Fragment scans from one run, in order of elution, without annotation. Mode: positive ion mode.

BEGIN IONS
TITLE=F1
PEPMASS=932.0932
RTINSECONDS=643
447.270 1
505.304 1
563.345 1
621.377 1
679.414 1
737.464 1
929.606 1
930.570 1
932.093 100
END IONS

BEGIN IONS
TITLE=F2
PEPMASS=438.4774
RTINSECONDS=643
435.353 2
436.296 3
436.369 100
438.478 88
END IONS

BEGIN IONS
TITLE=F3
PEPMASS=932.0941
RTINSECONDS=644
175.124 1
563.346 1
621.387 1
679.420 1
737.459 1
795.487 1
932.094 100
END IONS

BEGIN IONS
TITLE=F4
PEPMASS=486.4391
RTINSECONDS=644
100.106 100
483.396 48
484.407 20
486.438 18
END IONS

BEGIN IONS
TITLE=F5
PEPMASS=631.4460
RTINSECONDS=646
174.060 2
267.124 17
268.123 2
307.255 2
317.160 5
324.194 46
325.196 8
516.423 3
628.413 5
628.479 14
628.742 81
629.077 100
629.325 2
629.411 61
629.491 25
629.742 26
631.447 52
END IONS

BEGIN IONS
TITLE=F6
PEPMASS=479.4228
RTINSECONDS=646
476.410 7
477.405 6
479.421 100
END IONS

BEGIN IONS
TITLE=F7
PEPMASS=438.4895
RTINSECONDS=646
435.364 5
436.265 3
436.380 100
438.491 88
END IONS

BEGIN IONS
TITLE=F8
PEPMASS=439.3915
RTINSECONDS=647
214.248 1
436.312 1
436.379 18
437.221 1
437.387 9
439.391 100
END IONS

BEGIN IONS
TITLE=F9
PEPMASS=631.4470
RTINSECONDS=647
116.990 2
131.005 2
174.058 2
267.126 17
268.126 3
319.183 2
324.194 47
325.196 10
628.417 3
628.482 13
628.742 95
629.075 100
629.411 66
629.489 19
629.745 28
631.447 53
END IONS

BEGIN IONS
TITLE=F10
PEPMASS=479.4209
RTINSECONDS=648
463.401 2
476.407 5
477.302 2
477.359 2
477.411 8
479.422 100
END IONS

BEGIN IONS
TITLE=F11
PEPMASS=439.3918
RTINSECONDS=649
436.335 1
436.380 14
437.225 1
437.385 8
439.391 100
END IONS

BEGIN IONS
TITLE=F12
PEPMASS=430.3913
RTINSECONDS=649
90.974 7
95.082 18
105.065 3
109.097 6
121.098 4
123.115 4
135.114 12
145.096 4
147.114 5
149.125 7
150.134 4
158.963 4
161.127 7
163.144 7
175.144 4
177.160 4
187.140 4
189.160 3
397.375 15
398.373 4
430.393 100
END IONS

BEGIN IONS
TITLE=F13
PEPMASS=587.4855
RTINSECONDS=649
81.067 6
93.066 5
95.083 8
109.098 8
123.114 7
133.096 7
135.113 7
151.142 6
159.113 6
163.144 6
175.142 7
200.156 7
280.292 12
298.301 24
299.302 7
319.261 6
403.342 7
425.342 5
523.437 8
524.491 6
542.448 6
548.518 6
566.534 36
567.537 18
569.478 9
570.482 6
585.475 17
587.486 100
END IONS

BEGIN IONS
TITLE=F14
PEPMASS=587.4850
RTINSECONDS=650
83.082 7
95.084 10
109.098 7
133.098 12
175.144 8
200.158 9
268.255 9
270.268 9
280.292 28
298.302 38
299.304 13
316.310 8
340.313 7
417.363 7
523.436 6
524.488 7
548.523 23
549.525 9
566.533 52
567.537 28
569.474 14
570.475 8
584.469 10
584.545 7
585.433 12
585.470 17
585.547 7
587.486 100
END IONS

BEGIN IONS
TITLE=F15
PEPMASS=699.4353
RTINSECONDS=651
174.060 4
226.947 2
267.125 8
268.128 2
324.194 40
325.196 5
401.220 3
414.290 2
419.241 22
420.241 6
560.488 9
561.486 3
629.432 20
630.436 8
631.447 100
632.453 42
633.450 11
696.566 11
697.449 2
697.517 10
697.572 5
END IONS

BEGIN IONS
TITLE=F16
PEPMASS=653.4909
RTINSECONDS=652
189.121 2
233.145 4
247.160 5
259.195 2
275.155 4
289.169 3
337.094 12
338.099 3
344.221 3
345.230 5
346.237 14
347.241 4
348.251 2
628.741 3
629.074 2
650.462 5
651.475 91
651.676 2
651.929 2
653.491 100
END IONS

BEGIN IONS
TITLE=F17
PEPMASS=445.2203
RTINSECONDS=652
177.024 3
179.064 5
259.024 2
315.089 5
316.088 3
333.099 3
371.153 2
389.159 9
442.417 6
443.321 100
443.428 5
445.218 17
END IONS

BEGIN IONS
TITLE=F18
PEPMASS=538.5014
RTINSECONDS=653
95.085 3
109.062 2
114.124 6
201.079 2
236.229 4
252.262 12
253.266 3
256.255 4
264.261 100
265.264 24
282.272 16
283.276 4
414.400 4
517.440 4
519.459 3
520.497 3
535.401 2
535.443 9
536.345 3
536.439 15
536.586 3
END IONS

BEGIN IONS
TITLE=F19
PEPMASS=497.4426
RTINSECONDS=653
70.063 61
71.065 4
90.975 2
112.083 100
113.086 7
119.004 3
158.960 7
226.942 4
386.367 54
387.371 18
476.407 4
480.414 4
481.423 3
494.354 2
494.431 13
494.551 29
495.421 9
495.553 14
497.440 64
END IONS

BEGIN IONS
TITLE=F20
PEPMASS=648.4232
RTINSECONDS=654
175.126 1
233.140 1
247.160 1
275.154 1
289.169 1
337.094 13
338.098 2
344.225 1
345.229 4
346.238 4
363.246 1
380.236 1
389.241 1
438.273 1
447.280 1
467.299 1
534.413 1
628.744 2
629.077 2
629.406 1
645.487 5
646.489 3
648.423 100
END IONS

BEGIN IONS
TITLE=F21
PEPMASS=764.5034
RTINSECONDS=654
324.194 1
380.233 1
389.238 1
409.256 1
419.239 1
438.275 1
447.279 1
467.293 1
496.315 1
496.817 1
505.320 1
554.356 1
629.434 2
630.441 1
631.448 7
632.452 2
633.450 1
699.473 1
701.490 1
737.478 1
740.808 2
741.140 3
741.476 2
741.813 1
761.502 1
761.547 1
762.539 1
764.503 100
END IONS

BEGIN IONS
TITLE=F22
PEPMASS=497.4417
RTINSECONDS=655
70.063 54
71.067 6
86.093 2
90.973 4
112.083 100
113.087 8
119.003 3
158.959 6
226.947 5
386.366 42
387.369 14
476.414 3
477.418 3
480.415 6
481.430 2
494.413 14
494.550 29
495.417 11
495.551 14
497.438 42
END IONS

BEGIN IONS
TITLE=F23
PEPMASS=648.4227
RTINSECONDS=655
189.119 1
223.123 1
247.160 1
259.194 1
275.155 2
289.171 1
337.095 12
338.098 2
344.220 1
345.227 2
346.237 4
363.244 1
380.233 1
389.243 1
409.756 1
467.290 1
496.316 1
534.414 1
628.746 1
629.072 1
645.486 3
646.485 2
648.422 100
END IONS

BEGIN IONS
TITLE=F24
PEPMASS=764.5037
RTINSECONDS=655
324.196 2
380.239 1
389.238 1
409.257 1
438.273 1
438.777 1
447.284 1
467.305 1
467.797 1
525.332 1
525.834 1
554.857 1
583.375 1
629.431 3
630.430 1
631.446 6
632.447 2
699.472 1
701.486 1
719.503 1
737.473 1
740.804 2
741.147 2
741.481 2
741.811 1
761.529 1
762.548 1
764.503 100
END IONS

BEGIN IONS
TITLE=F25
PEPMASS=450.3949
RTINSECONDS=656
447.230 1
447.277 2
448.282 2
448.383 11
450.395 100
END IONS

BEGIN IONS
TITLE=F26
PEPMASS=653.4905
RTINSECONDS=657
110.031 1
175.104 1
179.100 2
189.120 1
194.123 2
233.145 2
247.160 3
275.154 10
276.158 2
289.168 3
337.095 15
338.097 3
344.222 2
345.230 4
346.238 13
347.243 4
650.463 2
651.476 62
651.673 3
651.929 2
653.491 100
END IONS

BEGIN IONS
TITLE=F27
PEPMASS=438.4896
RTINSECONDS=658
435.368 5
436.266 3
436.381 84
438.490 100
END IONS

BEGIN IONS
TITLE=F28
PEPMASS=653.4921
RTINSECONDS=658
110.030 1
175.106 1
179.100 1
194.123 1
223.125 1
247.159 1
275.154 7
276.160 1
289.170 2
330.245 2
337.095 7
338.099 1
344.223 1
345.230 2
346.238 8
347.242 3
650.466 1
651.476 43
651.675 2
651.931 2
653.492 100
END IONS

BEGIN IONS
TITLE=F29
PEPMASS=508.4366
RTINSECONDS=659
112.083 2
386.369 8
398.370 3
488.418 5
490.426 100
491.428 40
492.430 6
493.436 2
505.424 5
506.423 12
508.436 93
END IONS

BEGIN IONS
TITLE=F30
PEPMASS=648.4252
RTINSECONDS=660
275.155 2
337.095 3
345.233 1
346.240 2
389.242 1
447.278 1
467.294 1
505.320 1
645.486 1
646.485 1
648.425 100
END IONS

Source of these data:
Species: Homo sapiens
Mass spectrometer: impact
Method: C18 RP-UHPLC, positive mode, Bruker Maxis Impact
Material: Urine
Data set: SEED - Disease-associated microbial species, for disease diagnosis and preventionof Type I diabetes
